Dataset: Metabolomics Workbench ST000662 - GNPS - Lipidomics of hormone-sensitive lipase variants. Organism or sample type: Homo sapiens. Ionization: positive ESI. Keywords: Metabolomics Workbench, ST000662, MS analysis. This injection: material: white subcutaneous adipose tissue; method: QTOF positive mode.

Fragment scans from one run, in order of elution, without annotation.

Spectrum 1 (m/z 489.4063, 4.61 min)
-----
[59.0618,21.7]
[265.0586,17.1]
[321.1301,40.5]
[377.1880,64.0]
[428.3685,18.3]
[429.3459,57.5]
[431.3515,100.0]
[433.2548,53.3]
[447.3689,29.3]
[489.4030,76.8]
-----

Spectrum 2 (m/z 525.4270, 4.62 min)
-----
[59.0635,42.4]
[195.0331,1.3]
[379.3545,1.4]
[405.3379,1.0]
[421.3600,1.5]
[421.3764,1.5]
[448.3495,2.0]
[525.4256,100.0]
-----

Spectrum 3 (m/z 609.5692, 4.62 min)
-----
[59.0655,8.7]
[149.0986,4.8]
[181.1183,9.2]
[214.1827,5.7]
[225.0038,5.9]
[272.2328,17.5]
[533.4996,32.2]
[549.7971,6.9]
[592.4518,7.2]
[609.5648,100.0]
-----

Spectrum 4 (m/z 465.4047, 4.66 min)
-----
[59.0637,43.3]
[195.0356,7.3]
[198.1126,4.2]
[405.3331,9.2]
[407.3510,20.7]
[420.3190,6.3]
[432.3596,6.4]
[447.3488,28.1]
[447.3817,5.0]
[465.4025,100.0]
-----

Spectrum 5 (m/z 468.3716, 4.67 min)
-----
[59.0638,12.5]
[150.0671,2.2]
[151.0752,8.7]
[189.0905,4.0]
[191.1069,5.8]
[206.1301,2.6]
[410.3177,100.0]
[427.2787,2.2]
[451.3784,11.4]
[468.3705,71.2]
-----

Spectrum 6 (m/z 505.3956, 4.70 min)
-----
[59.0638,12.9]
[165.0909,9.2]
[181.0476,5.4]
[203.1056,7.5]
[399.3595,8.9]
[403.3583,19.3]
[417.3664,9.0]
[427.3553,18.7]
[445.3676,42.0]
[505.3907,100.0]
-----

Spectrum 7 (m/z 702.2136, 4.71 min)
-----
[184.0738,34.6]
[281.0519,16.1]
[341.0168,26.2]
[355.0708,43.1]
[371.1008,61.4]
[429.0903,33.7]
[445.1154,23.4]
[467.3708,15.8]
[667.1771,27.7]
[702.2163,100.0]
-----

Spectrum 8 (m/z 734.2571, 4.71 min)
-----
[557.1684,2.9]
[594.1667,4.3]
[609.2529,3.1]
[614.1520,2.7]
[614.2621,2.3]
[616.1745,100.0]
[632.1670,2.7]
[638.1552,12.9]
[674.2280,26.6]
[734.2657,2.5]
-----

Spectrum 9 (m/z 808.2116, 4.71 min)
-----
[184.0737,2.3]
[555.1676,2.5]
[614.1794,75.4]
[616.1742,4.3]
[625.5043,1.6]
[790.5592,2.7]
[808.2078,100.0]
-----

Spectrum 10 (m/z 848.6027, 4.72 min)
-----
[175.1340,29.6]
[233.1745,30.3]
[549.4824,68.5]
[551.4958,26.1]
[575.5003,100.0]
[614.1887,32.2]
[842.9276,55.4]
[843.2595,31.0]
[845.9013,32.4]
[846.2325,32.4]
-----

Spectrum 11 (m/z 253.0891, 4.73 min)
-----
[59.0641,48.6]
[88.9379,3.4]
[114.9528,3.5]
[116.9687,82.4]
[134.9789,6.6]
[152.9886,3.4]
[195.0364,100.0]
[253.0902,12.1]
-----

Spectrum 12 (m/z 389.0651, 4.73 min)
-----
[116.9685,32.5]
[134.9791,4.7]
[152.9893,2.4]
[195.0361,100.0]
[371.0542,19.6]
[389.0641,6.3]
-----

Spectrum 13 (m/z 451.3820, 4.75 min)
-----
[59.0621,34.6]
[151.0744,17.1]
[155.0714,24.2]
[187.0365,100.0]
[265.1776,16.0]
[391.3250,19.0]
[415.3547,17.1]
[416.3568,43.9]
[433.3673,29.2]
[434.3372,19.0]
-----

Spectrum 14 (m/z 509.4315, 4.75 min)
-----
[59.0656,44.0]
[239.1309,22.1]
[343.3019,38.7]
[371.2899,27.5]
[389.3076,100.0]
[407.3254,26.6]
[421.3658,62.5]
[433.3702,32.0]
[449.3718,73.9]
[509.4327,97.8]
-----

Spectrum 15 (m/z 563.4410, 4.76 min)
-----
[59.0642,38.3]
[59.0863,2.5]
[165.0905,2.2]
[195.0346,4.0]
[445.3662,3.6]
[487.3760,5.6]
[503.3669,3.9]
[505.3987,3.0]
[545.4476,2.2]
[563.4420,100.0]
-----

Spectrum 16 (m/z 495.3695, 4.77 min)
-----
[125.0609,13.6]
[153.0547,12.4]
[373.3452,9.7]
[375.3240,18.7]
[391.3554,30.5]
[413.2575,7.2]
[419.3510,41.0]
[421.3668,19.1]
[435.3467,33.5]
[495.3700,100.0]
-----

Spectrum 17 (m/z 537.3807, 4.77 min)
-----
[153.0541,19.2]
[171.0650,16.6]
[307.2982,11.8]
[389.3423,32.2]
[417.3370,12.5]
[419.3495,11.5]
[459.3541,12.3]
[477.3561,16.5]
[519.3667,14.9]
[537.3765,100.0]
-----

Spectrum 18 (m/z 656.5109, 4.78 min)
-----
[155.1064,3.3]
[195.0337,3.2]
[239.2341,4.0]
[383.2429,45.3]
[467.3729,58.4]
[591.3683,3.5]
[615.1885,4.6]
[616.1782,4.7]
[638.1824,3.9]
[656.5056,100.0]
-----

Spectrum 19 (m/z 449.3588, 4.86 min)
-----
[59.0639,66.8]
[151.0723,3.5]
[195.0370,5.3]
[389.3054,3.9]
[389.3342,7.0]
[389.3589,4.5]
[416.3622,19.3]
[431.3557,12.3]
[431.3802,14.6]
[449.3601,100.0]
-----

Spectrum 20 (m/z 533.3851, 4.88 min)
-----
[100.1129,7.4]
[195.0339,18.9]
[207.1358,20.8]
[235.1292,4.6]
[253.1420,6.3]
[253.1480,11.0]
[324.9079,5.4]
[455.2999,4.2]
[515.3259,24.7]
[533.3800,100.0]
-----

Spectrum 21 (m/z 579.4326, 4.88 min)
-----
[59.0645,23.8]
[59.0752,5.2]
[427.3602,12.7]
[428.3661,10.6]
[445.3665,5.8]
[487.3769,24.4]
[503.3721,21.4]
[546.4338,10.2]
[561.3594,8.8]
[579.4364,100.0]
-----

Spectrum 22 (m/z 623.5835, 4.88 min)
-----
[59.0647,38.3]
[195.0329,30.4]
[337.2802,21.4]
[339.2887,15.7]
[545.2732,21.8]
[557.1621,78.3]
[563.4335,14.7]
[606.4129,26.8]
[616.1677,50.1]
[623.5814,100.0]
-----

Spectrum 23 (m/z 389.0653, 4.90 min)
-----
[116.9684,31.7]
[134.9786,5.0]
[152.9893,2.3]
[195.0363,100.0]
[371.0546,17.7]
[389.0651,6.1]
-----

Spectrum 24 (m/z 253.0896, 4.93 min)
-----
[59.0643,52.5]
[88.9380,3.2]
[114.9526,3.6]
[116.9687,90.7]
[134.9784,7.6]
[152.9895,4.1]
[195.0364,100.0]
[253.0898,8.8]
-----

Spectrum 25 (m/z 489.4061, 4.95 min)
-----
[59.0640,21.3]
[167.0689,6.1]
[205.1227,3.1]
[429.3674,24.8]
[431.3535,39.8]
[447.3605,5.1]
[456.3567,8.6]
[471.3127,4.3]
[471.3806,3.2]
[489.4020,100.0]
-----

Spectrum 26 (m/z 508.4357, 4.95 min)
-----
[59.0652,9.3]
[314.2773,10.7]
[314.3482,25.4]
[377.3445,5.9]
[394.3149,12.0]
[448.9930,34.4]
[450.2780,6.4]
[463.3931,16.2]
[491.4257,13.4]
[508.4326,100.0]
-----

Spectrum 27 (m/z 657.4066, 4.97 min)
-----
[184.0715,2.8]
[195.0354,38.7]
[383.2470,2.3]
[514.4467,3.2]
[557.1600,8.1]
[616.1763,100.0]
[617.1797,7.1]
[638.4625,3.6]
[657.3978,8.3]
-----

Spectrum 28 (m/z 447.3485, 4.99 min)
-----
[139.0754,9.8]
[149.0231,9.4]
[165.0912,12.6]
[195.0363,39.4]
[253.0891,22.1]
[309.3078,9.5]
[401.3777,12.4]
[405.3733,6.2]
[429.3912,100.0]
[430.3741,7.9]
-----

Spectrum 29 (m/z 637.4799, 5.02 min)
-----
[195.0365,36.5]
[428.3660,88.1]
[473.3349,21.8]
[487.3735,100.0]
[488.3840,16.8]
[546.4378,76.0]
[562.4285,25.4]
[577.3572,25.9]
[619.5004,15.5]
[637.4772,76.2]
-----

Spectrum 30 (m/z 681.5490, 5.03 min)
-----
[195.0378,2.4]
[383.2393,1.8]
[468.4672,1.4]
[474.4695,1.7]
[492.4811,1.3]
[498.4868,16.3]
[621.3722,0.8]
[622.4788,25.5]
[664.4561,2.9]
[681.5499,100.0]
-----

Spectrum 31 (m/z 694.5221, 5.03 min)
-----
[280.2643,2.8]
[474.4682,9.2]
[474.4856,2.6]
[492.4796,10.2]
[579.5353,42.9]
[634.1829,2.0]
[654.4135,4.4]
[664.9796,9.7]
[665.4789,2.1]
[694.5197,100.0]
-----

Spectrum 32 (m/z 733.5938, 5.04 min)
-----
[184.0733,48.7]
[594.1618,4.4]
[615.1886,7.0]
[616.1789,85.0]
[638.1599,7.0]
[657.5317,3.6]
[673.2500,3.2]
[673.4045,3.4]
[674.2338,11.1]
[675.5433,100.0]
-----

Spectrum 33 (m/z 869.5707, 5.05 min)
-----
[184.0724,25.0]
[633.1816,3.0]
[675.5431,100.0]
[697.5233,5.2]
[698.5314,2.6]
[773.4985,5.5]
[777.4922,2.2]
[809.4650,17.8]
[833.4323,5.7]
[851.5604,2.9]
-----

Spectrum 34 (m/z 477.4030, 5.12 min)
-----
[59.0639,100.0]
[153.0543,19.4]
[195.0361,4.5]
[389.3479,4.1]
[403.3542,3.4]
[407.3523,3.5]
[417.3379,8.7]
[419.3518,99.8]
[435.3398,3.4]
[459.4132,3.2]
-----

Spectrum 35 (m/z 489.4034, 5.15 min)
-----
[59.0638,20.4]
[165.0897,2.2]
[195.0343,2.1]
[328.2599,1.8]
[428.3660,3.2]
[429.3696,11.1]
[431.3499,6.4]
[447.3771,6.0]
[471.3966,1.8]
[489.4037,100.0]
-----

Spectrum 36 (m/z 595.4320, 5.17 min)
-----
[59.0633,17.8]
[195.0332,10.8]
[196.0377,5.0]
[281.0439,6.8]
[401.1945,28.0]
[488.0587,5.2]
[545.5096,5.0]
[560.5040,3.8]
[577.4677,9.3]
[595.4376,100.0]
-----

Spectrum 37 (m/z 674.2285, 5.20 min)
-----
[557.1650,3.9]
[614.1822,16.4]
[616.1780,100.0]
[674.2294,19.7]
-----

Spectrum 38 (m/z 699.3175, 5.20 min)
-----
[195.0356,33.8]
[522.1442,13.2]
[595.1779,38.5]
[601.5180,9.6]
[616.1773,14.4]
[616.1943,12.1]
[639.1630,100.0]
[640.4713,14.8]
[657.1727,16.1]
[681.4120,8.6]
-----

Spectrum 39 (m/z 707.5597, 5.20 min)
-----
[59.0660,0.8]
[184.0738,1.2]
[494.4943,2.2]
[500.4794,1.5]
[518.4939,1.5]
[524.5020,14.5]
[647.1914,1.4]
[648.4966,25.3]
[705.3157,0.8]
[707.5680,100.0]
-----

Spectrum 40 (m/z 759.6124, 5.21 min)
-----
[184.0727,35.1]
[618.5203,8.3]
[701.5576,100.0]
[741.5655,5.8]
-----

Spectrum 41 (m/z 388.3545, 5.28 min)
-----
[116.9682,33.1]
[129.0546,3.2]
[134.9790,4.9]
[152.9885,2.3]
[195.0355,100.0]
[329.0105,2.2]
[371.0527,15.8]
[371.2271,3.2]
[371.3183,2.9]
[388.3546,57.0]
-----

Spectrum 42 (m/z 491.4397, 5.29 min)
-----
[59.0635,100.0]
[60.0666,15.9]
[165.0896,2.8]
[167.0689,7.5]
[168.0726,4.3]
[405.3523,2.2]
[431.3486,13.1]
[432.3549,86.5]
[433.3571,18.8]
[489.8489,3.1]
-----

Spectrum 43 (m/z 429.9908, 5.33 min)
-----
[149.0960,8.9]
[163.1111,15.0]
[164.1148,9.2]
[165.0908,100.0]
[166.0942,48.3]
[177.0899,10.9]
[191.1063,11.7]
[205.1217,14.0]
[206.1256,8.3]
[219.1378,8.8]
-----

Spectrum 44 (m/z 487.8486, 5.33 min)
-----
[165.0921,39.0]
[192.1190,18.8]
[327.2529,36.7]
[427.3615,39.2]
[428.0113,71.6]
[428.3665,100.0]
[442.3322,28.4]
[444.3504,22.8]
[446.3715,33.5]
[446.3941,40.0]
-----

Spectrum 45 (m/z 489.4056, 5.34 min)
-----
[59.0648,100.0]
[167.0697,3.0]
[431.3521,26.7]
[487.8591,3.9]
[489.4044,94.3]
-----

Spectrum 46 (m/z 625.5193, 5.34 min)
-----
[116.9682,9.0]
[195.0358,100.0]
[339.2889,10.6]
[431.3514,4.5]
[625.5187,73.4]
-----

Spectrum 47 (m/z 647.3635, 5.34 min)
-----
[187.0365,19.4]
[195.0358,2.3]
[217.0174,8.0]
[453.3326,100.0]
[647.3592,61.1]
-----

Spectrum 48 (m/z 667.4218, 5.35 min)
-----
[116.9680,3.1]
[195.0359,27.6]
[237.0824,100.0]
[293.2119,3.3]
[367.2473,2.1]
[453.3418,10.2]
[469.3768,2.4]
[632.4896,4.1]
[649.4874,7.1]
-----

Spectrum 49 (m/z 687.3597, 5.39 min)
-----
[59.0660,91.8]
[184.0748,98.7]
[195.0408,100.0]
[279.1600,81.7]
[429.3825,84.8]
[431.0792,82.6]
[545.4141,85.0]
[627.2666,79.7]
[627.3702,68.3]
[669.5354,94.2]
-----

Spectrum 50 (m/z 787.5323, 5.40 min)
-----
[184.0738,2.5]
[444.2177,3.2]
[503.2895,1.4]
[601.5220,2.9]
[602.5201,21.7]
[638.4182,1.4]
[668.4335,2.8]
[728.4521,1.9]
[769.5882,1.4]
[787.5267,100.0]
-----

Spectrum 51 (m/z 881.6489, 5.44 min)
-----
[184.0750,1.0]
[502.3371,1.2]
[557.5457,1.2]
[602.5191,2.5]
[603.5298,2.4]
[604.5286,4.4]
[698.5793,6.6]
[822.5750,20.6]
[864.5286,1.4]
[881.6456,100.0]
-----

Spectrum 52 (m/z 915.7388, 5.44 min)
-----
[59.0651,3.6]
[451.3806,4.2]
[453.3349,6.5]
[469.3287,30.4]
[469.3637,100.0]
[721.5440,2.7]
[721.5848,10.6]
[855.4111,6.2]
[897.4692,2.4]
[897.6848,2.4]
-----

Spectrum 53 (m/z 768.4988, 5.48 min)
-----
[162.9561,1.5]
[184.0732,8.4]
[361.2735,1.3]
[547.4722,0.8]
[585.4316,1.1]
[627.5276,1.5]
[709.4213,15.4]
[750.5413,0.7]
[751.5687,0.8]
[768.4949,100.0]
-----

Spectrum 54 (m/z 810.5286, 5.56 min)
-----
[557.1653,5.3]
[616.1772,100.0]
[617.1790,9.4]
[625.5190,22.7]
[810.5274,17.1]
-----

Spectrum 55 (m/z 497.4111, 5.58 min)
-----
[69.0470,13.2]
[153.0583,2.8]
[165.0904,34.9]
[420.3506,8.2]
[429.3732,8.9]
[437.3351,13.1]
[462.3606,10.5]
[480.3887,2.9]
[480.4872,11.2]
[497.4097,100.0]
-----

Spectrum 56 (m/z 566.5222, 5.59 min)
-----
[59.0642,57.6]
[177.0900,5.1]
[372.0591,8.2]
[429.3733,17.7]
[430.3756,36.8]
[489.3934,21.5]
[490.3976,100.0]
[506.4357,9.1]
[531.4755,6.5]
[566.5253,26.4]
-----

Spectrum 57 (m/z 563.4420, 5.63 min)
-----
[59.0637,27.1]
[59.0841,2.1]
[123.1186,3.3]
[167.0692,1.7]
[195.0352,3.7]
[445.3755,2.1]
[485.3319,1.4]
[503.3924,2.2]
[545.3413,2.3]
[563.4374,100.0]
-----

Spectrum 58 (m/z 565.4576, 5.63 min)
-----
[59.0635,50.8]
[195.0356,22.4]
[329.0068,13.5]
[371.0547,65.9]
[372.0558,17.5]
[429.3722,31.5]
[487.4140,5.7]
[489.3926,94.1]
[505.4379,12.0]
[565.4547,100.0]
-----

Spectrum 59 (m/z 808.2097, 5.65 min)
-----
[184.0741,5.5]
[207.9983,2.6]
[555.1659,2.9]
[614.1804,85.5]
[616.1797,7.7]
[623.5054,4.8]
[721.4796,2.9]
[726.5594,7.5]
[805.6797,3.0]
[808.2072,100.0]
-----

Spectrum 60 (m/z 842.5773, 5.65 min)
-----
[339.2877,5.4]
[389.3119,6.6]
[614.1913,4.9]
[666.4843,7.5]
[725.5621,15.9]
[771.5674,5.6]
[782.5604,8.4]
[784.5716,12.2]
[784.5964,5.2]
[842.5839,100.0]
-----
